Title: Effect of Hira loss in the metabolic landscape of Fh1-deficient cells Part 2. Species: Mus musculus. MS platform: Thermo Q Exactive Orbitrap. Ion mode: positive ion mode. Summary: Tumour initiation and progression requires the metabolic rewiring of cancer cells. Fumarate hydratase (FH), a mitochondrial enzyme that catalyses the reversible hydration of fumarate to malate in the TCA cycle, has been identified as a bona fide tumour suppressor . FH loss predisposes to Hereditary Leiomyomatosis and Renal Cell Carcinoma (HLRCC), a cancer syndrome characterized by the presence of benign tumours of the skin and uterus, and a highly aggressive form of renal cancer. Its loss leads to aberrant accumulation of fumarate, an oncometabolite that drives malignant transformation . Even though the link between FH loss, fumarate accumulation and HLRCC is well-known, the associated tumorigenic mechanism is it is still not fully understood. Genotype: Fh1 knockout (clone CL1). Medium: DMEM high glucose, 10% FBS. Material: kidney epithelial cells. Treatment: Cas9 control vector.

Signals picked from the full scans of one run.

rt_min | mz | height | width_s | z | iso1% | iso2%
4.56 | 132.098 | 2.0e6 | 16 | - | - | -
4.63 | 132.102 | 3.1e8 | 10 | - | - | -
4.63 | 86.096 | 4.8e7 | 11 | 1 | 5 | -
4.65 | 171.113 | 9.8e6 | 10 | 1 | 11 | -
4.65 | 104.053 | 2.5e6 | 6 | - | - | -
4.67 | 119.090 | 4.1e6 | 9 | - | - | -
4.71 | 86.096 | 3.0e7 | 6 | - | - | -
4.75 | 135.027 | 1.8e6 | 6 | - | - | -
4.80 | 102.055 | 2.2e6 | 8 | - | - | -
4.86 | 150.058 | 2.3e8 | 20 | 1 | 0 | 5
4.86 | 104.053 | 1.5e7 | 19 | 1 | 5 | -
4.86 | 83.060 | 3.1e6 | 36 | - | - | -
4.86 | 102.055 | 2.8e6 | 6 | - | - | -
4.86 | 151.058 | 1.6e6 | 20 | - | - | -
4.88 | 134.035 | 3.5e6 | 20 | 1 | 7 | 5
4.90 | 133.032 | 6.4e7 | 20 | 1 | 0 | 5
4.90 | 151.062 | 1.2e7 | 20 | 1 | 8 | 5
4.90 | 445.165 | 3.2e6 | 81 | 1 | 17 | -
4.92 | 150.052 | 1.7e6 | 18 | - | - | -
4.94 | 118.086 | 3.1e6 | 10 | - | - | -
5.17 | 171.113 | 8.1e6 | 16 | - | - | -
5.19 | 83.060 | 2.3e6 | 9 | - | - | -
5.21 | 159.092 | 2.4e6 | 19 | 1 | 8 | -
5.26 | 205.097 | 5.7e7 | 20 | 1 | 13 | -
5.26 | 188.071 | 4.1e7 | 20 | 1 | 11 | 1
5.28 | 416.185 | 2.6e6 | 20 | 1 | 20 | 5
5.36 | 118.086 | 2.0e6 | 11 | - | - | -
5.47 | 171.113 | 7.4e6 | 8 | - | - | -
5.59 | 104.071 | 4.3e6 | 58 | - | - | -
5.61 | 126.136 | 2.4e6 | 8 | - | - | -
5.66 | 171.113 | 8.2e6 | 9 | - | - | -
5.66 | 72.081 | 2.1e6 | 8 | - | - | -
5.68 | 104.071 | 4.1e6 | 35 | 1 | 6 | -
5.68 | 170.092 | 2.1e6 | 11 | - | - | -
5.74 | 194.084 | 5.6e6 | 216 | 1 | 7 | 5
5.78 | 171.113 | 9.1e6 | 8 | - | - | -
5.78 | 170.092 | 4.1e6 | 6 | - | - | -
5.78 | 80.131 | 2.0e6 | 6 | - | - | -
5.82 | 166.107 | 3.2e6 | 8 | 1 | 7 | -
5.82 | 83.060 | 3.0e6 | 4 | - | - | -
5.84 | 356.218 | 1.9e6 | 36 | 1 | 21 | -
5.87 | 72.081 | 1.1e7 | 8 | - | - | -
5.91 | 171.113 | 9.9e6 | 8 | - | - | -
5.91 | 166.107 | 3.7e6 | 5 | 1 | 6 | -
5.91 | 83.060 | 3.0e6 | 18 | 1 | 7 | -
5.97 | 72.081 | 1.2e7 | 8 | 1 | 6 | -
5.99 | 118.086 | 1.1e8 | 26 | 1 | 6 | -
5.99 | 171.113 | 1.0e7 | 7 | - | - | -
6.01 | 80.131 | 6.8e6 | 5 | - | - | -
6.03 | 170.092 | 1.3e7 | 13 | - | - | -
6.03 | 116.071 | 3.7e6 | 7 | - | - | -
6.05 | 72.081 | 1.2e7 | 15 | - | - | -
6.10 | 80.131 | 7.7e6 | 5 | - | - | -
6.14 | 126.136 | 4.8e7 | 26 | 1 | 6 | 1
6.14 | 116.071 | 1.4e7 | 6 | 1 | 9 | -
6.16 | 171.113 | 9.7e6 | 11 | - | - | -
6.20 | 170.092 | 1.8e7 | 11 | 1 | 7 | -
6.20 | 124.087 | 1.7e6 | 33 | 1 | 7 | -
6.22 | 119.090 | 2.6e6 | 5 | - | - | -
6.30 | 173.092 | 1.5e6 | 58 | - | - | -
6.39 | 70.065 | 1.8e6 | 9 | - | - | -
6.47 | 116.071 | 1.8e8 | 13 | - | - | -
6.51 | 171.113 | 6.5e6 | 10 | - | - | -
6.53 | 116.071 | 1.9e8 | 16 | 1 | 6 | -
6.53 | 70.065 | 2.7e6 | 13 | - | - | -
6.66 | 327.158 | 3.8e6 | 40 | 1 | 14 | -
6.66 | 70.065 | 2.7e6 | 9 | - | - | -
6.70 | 83.060 | 2.5e6 | 5 | - | - | -
6.79 | 83.060 | 2.4e6 | 32 | 1 | 7 | -
6.87 | 104.071 | 2.2e6 | 34 | - | - | -
6.93 | 170.092 | 2.4e6 | 14 | - | - | -
7.19 | 170.092 | 2.6e6 | 15 | - | - | -
7.21 | 136.076 | 7.2e6 | 7 | - | - | -
7.27 | 212.118 | 1.6e6 | 61 | - | - | -
7.29 | 165.055 | 1.1e7 | 10 | - | - | -
7.29 | 190.107 | 1.7e6 | 220 | - | - | -
7.29 | 147.044 | 1.6e6 | 10 | - | - | -
7.31 | 136.076 | 1.2e7 | 6 | - | - | -
7.31 | 104.071 | 4.1e6 | 27 | 1 | 5 | -
7.31 | 333.169 | 4.0e6 | 19 | 1 | 13 | 5
7.33 | 119.049 | 1.9e6 | 10 | - | - | -
7.35 | 122.081 | 2.7e7 | 20 | 1 | 0 | -
7.39 | 102.128 | 5.0e6 | 16 | 1 | 7 | -
7.41 | 146.117 | 1.8e6 | 16 | - | - | -
7.44 | 171.113 | 7.9e6 | 56 | - | - | -
7.44 | 83.060 | 2.5e6 | 17 | - | - | -
7.46 | 170.092 | 2.8e6 | 25 | - | - | -
7.50 | 165.055 | 2.7e7 | 12 | - | - | -
7.50 | 137.079 | 2.1e6 | 14 | - | - | -
7.54 | 162.112 | 2.7e7 | 24 | 1 | 7 | 1
7.54 | 239.139 | 4.0e6 | 69 | - | - | -
7.56 | 104.071 | 3.3e6 | 26 | - | - | -
7.58 | 223.108 | 2.0e6 | 31 | 1 | 16 | -
7.60 | 165.054 | 3.2e7 | 6 | - | - | -
7.60 | 147.044 | 5.3e6 | 16 | 1 | 11 | -
7.62 | 182.081 | 1.6e8 | 20 | 1 | 10 | 1
7.62 | 136.076 | 3.2e7 | 31 | 1 | 9 | -
7.62 | 123.044 | 9.1e6 | 29 | 1 | 9 | -
7.64 | 119.049 | 4.6e6 | 27 | 1 | 11 | -
7.68 | 165.055 | 3.3e7 | 13 | 1 | 11 | 1
